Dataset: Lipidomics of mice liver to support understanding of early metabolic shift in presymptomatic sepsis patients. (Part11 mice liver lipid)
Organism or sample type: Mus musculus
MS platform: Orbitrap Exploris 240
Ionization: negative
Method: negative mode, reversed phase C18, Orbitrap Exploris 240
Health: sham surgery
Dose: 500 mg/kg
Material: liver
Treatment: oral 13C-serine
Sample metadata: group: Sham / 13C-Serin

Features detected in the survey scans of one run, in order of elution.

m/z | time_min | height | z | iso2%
628.806 | 0.44 | 5.7e4 | - | -
205.840 | 0.54 | 3.3e5 | - | -
259.816 | 0.54 | 1.5e5 | - | -
209.834 | 0.54 | 1.2e5 | - | -
492.109 | 0.54 | 1.2e5 | - | -
223.839 | 0.54 | 1.0e5 | - | -
494.106 | 0.54 | 9.5e4 | - | -
311.875 | 0.54 | 7.8e4 | - | -
299.866 | 0.54 | 7.4e4 | - | -
297.869 | 0.54 | 7.2e4 | - | -
261.892 | 0.54 | 6.8e4 | - | -
229.920 | 0.54 | 6.0e4 | - | -
263.852 | 0.54 | 5.7e4 | - | -
214.849 | 0.55 | 2.1e5 | - | -
216.846 | 0.55 | 2.0e5 | 1 | 44
219.950 | 0.55 | 1.4e5 | - | -
267.074 | 0.56 | 1.5e5 | - | -
248.960 | 0.57 | 2.8e5 | - | -
310.931 | 0.57 | 2.6e5 | - | -
243.062 | 0.57 | 1.8e5 | - | -
264.934 | 0.57 | 1.6e5 | - | -
462.879 | 0.57 | 1.6e5 | - | -
332.922 | 0.57 | 1.3e5 | - | -
530.866 | 0.57 | 1.1e5 | - | -
348.895 | 0.57 | 1.1e5 | - | -
614.828 | 0.57 | 1.0e5 | - | -
682.814 | 0.57 | 9.6e4 | - | -
446.905 | 0.57 | 9.2e4 | - | -
416.882 | 0.57 | 8.9e4 | - | -
598.854 | 0.57 | 8.8e4 | - | -
400.909 | 0.57 | 8.8e4 | - | -
744.786 | 0.57 | 7.9e4 | - | -
500.844 | 0.57 | 7.4e4 | - | -
484.870 | 0.57 | 7.4e4 | - | -
568.832 | 0.57 | 7.3e4 | - | -
698.789 | 0.57 | 7.1e4 | - | -
766.776 | 0.57 | 6.5e4 | - | -
666.841 | 0.57 | 6.3e4 | - | -
812.772 | 0.57 | 6.0e4 | - | -
384.862 | 0.57 | 5.7e4 | - | -
378.918 | 0.58 | 2.9e5 | - | -
394.892 | 0.58 | 2.5e5 | - | -
326.905 | 0.58 | 1.6e5 | - | -
410.866 | 0.58 | 1.4e5 | - | -
546.841 | 0.58 | 1.3e5 | - | -
478.853 | 0.58 | 1.2e5 | - | -
362.941 | 0.58 | 1.0e5 | 1 | -
258.917 | 0.58 | 9.9e4 | - | -
630.802 | 0.58 | 9.8e4 | - | -
608.811 | 0.58 | 9.4e4 | - | -
562.814 | 0.58 | 8.6e4 | - | -
760.760 | 0.58 | 7.1e4 | - | -
280.908 | 0.58 | 6.2e4 | - | -
692.773 | 0.58 | 6.0e4 | - | -
226.966 | 0.59 | 3.0e5 | 1 | -
294.954 | 0.59 | 1.5e5 | 1 | -
524.850 | 0.59 | 1.2e5 | - | -
592.837 | 0.59 | 1.1e5 | - | -
676.798 | 0.59 | 8.1e4 | - | -
660.824 | 0.59 | 8.1e4 | - | -
540.824 | 0.59 | 8.0e4 | - | -
722.795 | 0.59 | 6.9e4 | - | -
456.862 | 0.60 | 1.6e5 | - | -
586.820 | 0.62 | 1.1e5 | - | -
228.960 | 0.64 | 2.9e5 | - | -
260.932 | 0.64 | 1.3e5 | - | -
230.958 | 0.64 | 1.3e5 | - | -
254.957 | 0.64 | 9.6e4 | - | -
262.930 | 0.64 | 8.0e4 | - | -
360.828 | 0.64 | 6.1e4 | - | -
342.992 | 0.65 | 1.6e5 | - | -
329.927 | 0.65 | 1.3e5 | - | -
375.932 | 0.65 | 9.7e4 | - | -
365.904 | 0.65 | 8.3e4 | - | -
424.911 | 0.65 | 7.7e4 | - | -
242.176 | 0.65 | 7.5e4 | - | -
367.901 | 0.65 | 6.6e4 | - | -
225.025 | 0.65 | 5.9e4 | - | -
225.008 | 0.65 | 5.7e4 | - | -
282.009 | 0.66 | 1.9e5 | - | -
283.006 | 0.66 | 1.5e5 | - | -
299.935 | 0.66 | 1.3e5 | - | -
289.906 | 0.66 | 9.2e4 | - | -
330.992 | 0.66 | 7.7e4 | - | -
291.903 | 0.66 | 6.2e4 | - | -
309.963 | 0.66 | 5.9e4 | - | -
215.868 | 0.67 | 6.6e4 | - | -
533.312 | 0.69 | 1.3e5 | 1 | -
255.822 | 0.69 | 6.8e4 | - | -
413.975 | 0.69 | 6.7e4 | - | -
257.819 | 0.69 | 6.7e4 | - | -
306.937 | 0.69 | 6.6e4 | - | -
261.070 | 0.70 | 1.5e5 | - | -
403.946 | 0.70 | 1.2e5 | 1 | 61
207.837 | 0.70 | 9.9e4 | - | -
205.840 | 0.70 | 9.8e4 | - | -
219.060 | 0.70 | 7.3e4 | - | -
267.002 | 0.71 | 1.8e5 | - | -
325.967 | 0.71 | 1.7e5 | - | -
234.761 | 0.71 | 9.7e4 | - | -
293.046 | 0.71 | 7.8e4 | - | -
374.244 | 0.73 | 3.3e5 | - | -
297.047 | 0.73 | 2.6e5 | - | -
638.834 | 0.73 | 1.7e5 | - | -
574.038 | 0.73 | 1.5e5 | - | -
616.839 | 0.73 | 1.1e5 | - | -
716.778 | 0.73 | 1.1e5 | - | -
297.107 | 0.74 | 3.1e5 | - | -
400.944 | 0.74 | 3.0e5 | - | -
570.846 | 0.74 | 3.0e5 | - | -
384.949 | 0.74 | 2.8e5 | - | -
398.039 | 0.74 | 2.5e5 | - | -
529.166 | 0.74 | 2.5e5 | - | -
369.080 | 0.74 | 2.2e5 | - | -
677.221 | 0.74 | 2.1e5 | - | -
339.056 | 0.74 | 2.1e5 | - | -
382.949 | 0.74 | 2.1e5 | - | -
398.944 | 0.74 | 2.0e5 | - | -
397.945 | 0.74 | 2.0e5 | - | -
576.039 | 0.74 | 1.9e5 | - | -
381.986 | 0.74 | 1.7e5 | - | -
399.944 | 0.74 | 1.7e5 | - | -
447.058 | 0.74 | 1.6e5 | - | -
378.951 | 0.74 | 1.5e5 | - | -
538.062 | 0.74 | 1.4e5 | - | -
396.944 | 0.74 | 1.2e5 | - | -
377.947 | 0.74 | 1.1e5 | - | -
446.845 | 0.74 | 9.6e4 | - | -
316.888 | 0.74 | 8.5e4 | - | -
440.828 | 0.74 | 8.3e4 | - | -
241.057 | 0.76 | 3.2e5 | - | -
371.958 | 0.76 | 3.2e5 | - | -
530.042 | 0.76 | 2.6e5 | - | -
225.008 | 0.76 | 2.1e5 | - | -
418.894 | 0.76 | 2.0e5 | - | -
203.074 | 0.76 | 2.0e5 | - | -
201.071 | 0.76 | 2.0e5 | - | -
508.815 | 0.76 | 1.9e5 | - | -
632.817 | 0.76 | 1.9e5 | - | -
456.991 | 0.76 | 1.7e5 | - | -
353.013 | 0.76 | 1.6e5 | - | -
554.869 | 0.76 | 1.5e5 | - | -
700.804 | 0.76 | 1.5e5 | - | -
486.881 | 0.76 | 1.4e5 | - | -
576.803 | 0.76 | 1.4e5 | - | -
451.969 | 0.76 | 1.3e5 | - | -
227.493 | 0.76 | 1.2e5 | - | -
654.807 | 0.76 | 1.2e5 | - | -
494.074 | 0.76 | 1.0e5 | - | -
758.767 | 0.76 | 8.6e4 | - | -
706.821 | 0.76 | 8.2e4 | - | -
492.832 | 0.76 | 7.8e4 | - | -
774.747 | 0.76 | 7.6e4 | - | -
644.788 | 0.76 | 6.9e4 | - | -
431.026 | 0.77 | 2.4e5 | - | -
265.148 | 0.77 | 2.1e5 | - | -
328.956 | 0.77 | 1.9e5 | - | -
368.006 | 0.77 | 1.7e5 | - | -
386.931 | 0.77 | 1.6e5 | - | -
370.044 | 0.77 | 1.2e5 | - | -
394.039 | 0.77 | 1.1e5 | - | -
356.923 | 0.77 | 1.1e5 | - | -
272.959 | 0.77 | 1.0e5 | - | -
560.819 | 0.77 | 9.5e4 | - | -
278.908 | 0.77 | 8.8e4 | - | -
361.929 | 0.77 | 7.8e4 | - | -
622.793 | 0.77 | 7.6e4 | - | -
465.982 | 0.77 | 7.2e4 | - | -
417.960 | 0.77 | 6.7e4 | - | -
319.889 | 0.77 | 6.7e4 | - | -
423.016 | 0.78 | 3.4e5 | - | -
502.859 | 0.78 | 3.2e5 | - | -
396.959 | 0.78 | 3.1e5 | 1 | -
367.918 | 0.78 | 2.6e5 | - | -
564.830 | 0.78 | 9.5e4 | - | -
388.928 | 0.78 | 9.2e4 | - | -
297.153 | 0.79 | 1.6e5 | - | -
373.039 | 0.81 | 3.4e5 | 1 | 13
451.016 | 0.81 | 1.1e5 | - | -
409.930 | 0.82 | 1.3e5 | - | -
419.959 | 0.82 | 8.9e4 | - | -
411.926 | 0.82 | 8.5e4 | - | -
230.766 | 0.82 | 7.7e4 | - | -
415.086 | 0.82 | 6.1e4 | - | -
459.040 | 0.84 | 1.5e5 | 1 | 24
325.996 | 0.84 | 1.1e5 | - | -
327.994 | 0.84 | 8.8e4 | - | -
309.174 | 0.84 | 6.3e4 | - | -
367.065 | 0.84 | 5.9e4 | - | -
232.764 | 0.85 | 1.3e5 | - | -
461.001 | 0.85 | 6.5e4 | - | -
311.169 | 0.87 | 3.0e5 | 1 | -
619.289 | 0.87 | 6.6e4 | 2 | -
479.030 | 0.88 | 1.8e5 | 1 | -
473.054 | 0.88 | 1.8e5 | 1 | -
497.035 | 0.88 | 1.7e5 | 1 | -
470.978 | 0.88 | 1.6e5 | - | -
313.078 | 0.88 | 1.4e5 | - | -
460.950 | 0.88 | 1.2e5 | - | -
441.937 | 0.88 | 1.1e5 | - | -
401.052 | 0.88 | 1.1e5 | - | -
421.227 | 0.88 | 1.1e5 | 1 | -
445.977 | 0.88 | 1.1e5 | - | -
445.060 | 0.88 | 1.1e5 | - | -
497.955 | 0.88 | 1.0e5 | - | -
396.001 | 0.88 | 1.0e5 | - | -
403.048 | 0.88 | 8.8e4 | - | -
442.025 | 0.88 | 8.4e4 | - | -
499.952 | 0.88 | 6.9e4 | - | -
507.983 | 0.88 | 6.0e4 | - | -
388.155 | 0.89 | 3.1e5 | 1 | -
297.047 | 0.89 | 7.7e4 | - | -
423.927 | 0.91 | 2.5e5 | 1 | 68
443.985 | 0.91 | 1.6e5 | - | -
387.037 | 0.91 | 8.7e4 | - | -
211.010 | 0.91 | 6.9e4 | - | -
381.985 | 0.91 | 5.7e4 | - | -
210.012 | 0.92 | 9.2e4 | - | -
465.014 | 0.92 | 8.2e4 | - | -
474.998 | 0.93 | 9.1e4 | - | -
562.315 | 0.94 | 1.1e5 | - | -
293.179 | 0.95 | 8.4e4 | - | -
326.187 | 0.95 | 6.1e4 | - | -
224.028 | 0.96 | 9.0e4 | - | -
475.034 | 0.96 | 8.8e4 | - | -
401.052 | 0.96 | 8.5e4 | - | -
483.311 | 0.96 | 6.8e4 | - | -
308.935 | 0.98 | 6.8e4 | - | -
810.275 | 0.99 | 1.8e5 | 1 | -
602.302 | 0.99 | 1.2e5 | - | -
501.099 | 0.99 | 1.0e5 | - | -
748.305 | 0.99 | 7.9e4 | 1 | -
211.949 | 0.99 | 7.4e4 | - | -
552.310 | 0.99 | 7.0e4 | 1 | -
410.898 | 0.99 | 7.0e4 | - | -
872.245 | 1.00 | 9.9e4 | 1 | -
664.292 | 1.00 | 7.7e4 | - | -
212.911 | 1.01 | 9.7e4 | - | -
474.998 | 1.01 | 6.8e4 | - | -
533.058 | 1.01 | 6.1e4 | - | -
465.246 | 1.02 | 8.6e4 | - | -
225.897 | 1.02 | 5.9e4 | - | -
246.965 | 1.02 | 5.8e4 | - | -
722.223 | 1.03 | 2.2e5 | 1 | -
640.247 | 1.03 | 2.1e5 | 1 | -
718.287 | 1.03 | 2.1e5 | 1 | -
656.317 | 1.03 | 1.8e5 | - | -
271.007 | 1.03 | 1.4e5 | - | -
852.178 | 1.03 | 1.1e5 | - | -
784.193 | 1.03 | 1.1e5 | - | -
622.246 | 1.03 | 1.0e5 | - | -
660.253 | 1.03 | 8.7e4 | - | -
790.209 | 1.03 | 8.6e4 | 1 | -
608.239 | 1.03 | 7.2e4 | - | -
738.193 | 1.03 | 6.5e4 | - | -
246.852 | 1.03 | 5.9e4 | - | -
222.028 | 1.03 | 5.9e4 | - | -
495.244 | 1.03 | 5.7e4 | - | -
306.937 | 1.04 | 1.3e5 | - | -
786.276 | 1.04 | 8.7e4 | - | -
274.960 | 1.04 | 7.0e4 | - | -
248.849 | 1.04 | 6.7e4 | - | -
235.926 | 1.04 | 6.4e4 | - | -
389.076 | 1.05 | 9.3e4 | - | -
203.087 | 1.06 | 2.4e5 | - | -
571.973 | 1.06 | 2.2e5 | 1 | 58
547.073 | 1.06 | 1.6e5 | 1 | -
538.315 | 1.06 | 1.5e5 | - | -
477.067 | 1.06 | 1.1e5 | - | -
201.071 | 1.06 | 1.0e5 | - | -
203.082 | 1.06 | 1.0e5 | - | -
203.074 | 1.06 | 9.9e4 | - | -
830.262 | 1.06 | 9.8e4 | - | -
519.078 | 1.06 | 9.5e4 | - | -
470.019 | 1.06 | 8.8e4 | - | -
700.305 | 1.06 | 8.4e4 | - | -
504.310 | 1.06 | 7.7e4 | - | -
519.996 | 1.06 | 7.0e4 | - | -
657.321 | 1.06 | 6.5e4 | - | -
632.318 | 1.07 | 3.4e5 | 1 | -
694.288 | 1.07 | 3.1e5 | 1 | 18
373.045 | 1.07 | 3.1e5 | - | -
507.938 | 1.07 | 1.9e5 | - | -
762.275 | 1.07 | 1.8e5 | 1 | -
614.346 | 1.07 | 1.8e5 | 1 | -
544.997 | 1.07 | 1.4e5 | - | -
554.302 | 1.07 | 1.3e5 | 1 | -
571.054 | 1.07 | 1.2e5 | - | -
515.957 | 1.07 | 1.1e5 | - | -
475.071 | 1.07 | 1.1e5 | - | -
616.292 | 1.07 | 1.1e5 | - | -
824.246 | 1.07 | 1.0e5 | - | -
208.977 | 1.07 | 8.7e4 | - | -
517.967 | 1.07 | 8.2e4 | - | -
892.232 | 1.07 | 7.7e4 | - | -
497.910 | 1.07 | 7.2e4 | - | -
509.936 | 1.07 | 7.2e4 | - | -
258.952 | 1.07 | 6.7e4 | - | -
595.095 | 1.07 | 5.8e4 | - | -
630.236 | 1.08 | 2.9e5 | 1 | -
568.266 | 1.08 | 1.9e5 | 1 | -
339.200 | 1.08 | 1.6e5 | - | -
698.223 | 1.08 | 1.5e5 | - | -
616.247 | 1.08 | 9.1e4 | - | -
328.881 | 1.08 | 6.4e4 | - | -
528.863 | 1.08 | 5.9e4 | - | -
450.262 | 1.10 | 6.5e4 | - | -
526.294 | 1.12 | 1.2e5 | - | -
606.236 | 1.12 | 9.6e4 | - | -
544.266 | 1.12 | 7.0e4 | - | -
528.273 | 1.13 | 6.4e4 | - | -
590.346 | 1.16 | 1.4e5 | 1 | -
526.294 | 1.23 | 7.0e4 | - | -
507.975 | 1.25 | 1.7e5 | 1 | 48
207.837 | 1.25 | 1.5e5 | - | -
283.031 | 1.25 | 1.2e5 | - | -
497.946 | 1.25 | 8.3e4 | 1 | 93
473.282 | 1.28 | 1.8e5 | 1 | -
254.957 | 1.32 | 1.7e5 | - | -
489.260 | 1.32 | 8.7e4 | - | -
533.059 | 1.33 | 1.9e5 | 1 | -
274.960 | 1.33 | 8.3e4 | - | -
229.874 | 1.33 | 7.4e4 | - | -
952.187 | 1.33 | 6.9e4 | - | -
212.946 | 1.33 | 6.8e4 | - | -
579.064 | 1.33 | 6.5e4 | - | -
460.104 | 1.33 | 6.0e4 | - | -
738.275 | 1.34 | 3.4e5 | 1 | -
346.018 | 1.34 | 2.9e5 | - | -
480.309 | 1.34 | 2.6e5 | 1 | -
228.960 | 1.34 | 2.5e5 | - | -
204.974 | 1.34 | 2.4e5 | - | -
521.991 | 1.34 | 2.3e5 | 1 | 69
297.047 | 1.34 | 2.2e5 | 1 | 22
530.302 | 1.34 | 2.2e5 | 1 | 25
592.292 | 1.34 | 2.1e5 | 1 | -
252.997 | 1.34 | 1.8e5 | - | -
563.069 | 1.34 | 1.5e5 | 1 | 22
532.019 | 1.34 | 1.4e5 | 1 | -
806.262 | 1.34 | 1.4e5 | 1 | -
868.234 | 1.34 | 1.1e5 | 1 | -
656.299 | 1.34 | 1.0e5 | - | -
465.247 | 1.34 | 9.4e4 | 1 | -
624.291 | 1.34 | 9.4e4 | - | -
511.962 | 1.34 | 9.4e4 | 1 | 73
208.977 | 1.34 | 9.3e4 | - | -
436.060 | 1.34 | 9.3e4 | - | -
1035.663 | 1.34 | 9.2e4 | - | -
654.311 | 1.34 | 9.2e4 | - | -
557.320 | 1.34 | 8.8e4 | - | -
822.233 | 1.34 | 8.5e4 | - | -
728.246 | 1.34 | 8.4e4 | - | -
754.247 | 1.34 | 7.9e4 | - | -
598.289 | 1.34 | 7.7e4 | - | -
676.245 | 1.34 | 7.3e4 | - | -
366.911 | 1.34 | 7.0e4 | - | -
744.229 | 1.34 | 6.0e4 | - | -
426.031 | 1.34 | 5.8e4 | - | -
936.218 | 1.34 | 5.8e4 | - | -
685.256 | 1.34 | 5.7e4 | - | -
207.976 | 1.35 | 2.1e5 | - | -
676.305 | 1.35 | 1.6e5 | 1 | -
800.246 | 1.35 | 1.4e5 | 1 | -
553.048 | 1.35 | 6.2e4 | - | -
660.257 | 1.35 | 5.8e4 | - | -
563.033 | 1.38 | 3.2e5 | 1 | 30
493.133 | 1.38 | 6.3e4 | - | -
582.236 | 1.41 | 3.5e5 | 1 | -
520.266 | 1.41 | 2.8e5 | 1 | -
549.090 | 1.41 | 2.7e5 | 1 | 88
650.223 | 1.41 | 1.9e5 | - | -
656.021 | 1.41 | 1.6e5 | 1 | -
1012.127 | 1.41 | 1.6e5 | 1 | -
203.074 | 1.41 | 1.6e5 | - | -
201.071 | 1.41 | 1.4e5 | - | -
568.247 | 1.41 | 1.3e5 | - | -
572.384 | 1.41 | 1.3e5 | - | -
733.046 | 1.41 | 1.1e5 | - | -
669.115 | 1.41 | 1.0e5 | - | -
544.039 | 1.41 | 9.4e4 | - | -
666.190 | 1.41 | 9.2e4 | - | -
588.254 | 1.41 | 9.1e4 | - | -
241.056 | 1.41 | 7.9e4 | - | -
703.348 | 1.41 | 7.4e4 | - | -
641.378 | 1.41 | 7.3e4 | - | -
635.001 | 1.41 | 7.1e4 | - | -
771.335 | 1.41 | 7.0e4 | - | -
592.101 | 1.41 | 6.9e4 | - | -
227.495 | 1.41 | 5.8e4 | - | -
203.087 | 1.42 | 3.2e5 | - | -
645.992 | 1.42 | 2.8e5 | 1 | 82
608.987 | 1.42 | 2.3e5 | 1 | 55
593.097 | 1.42 | 2.1e5 | 1 | 40
977.152 | 1.42 | 2.0e5 | 1 | 65
976.151 | 1.42 | 2.0e5 | - | -
619.016 | 1.42 | 1.9e5 | 1 | 39
1014.126 | 1.42 | 1.9e5 | 1 | -
623.955 | 1.42 | 1.5e5 | - | -
621.957 | 1.42 | 1.3e5 | 1 | -
497.093 | 1.42 | 1.3e5 | - | -
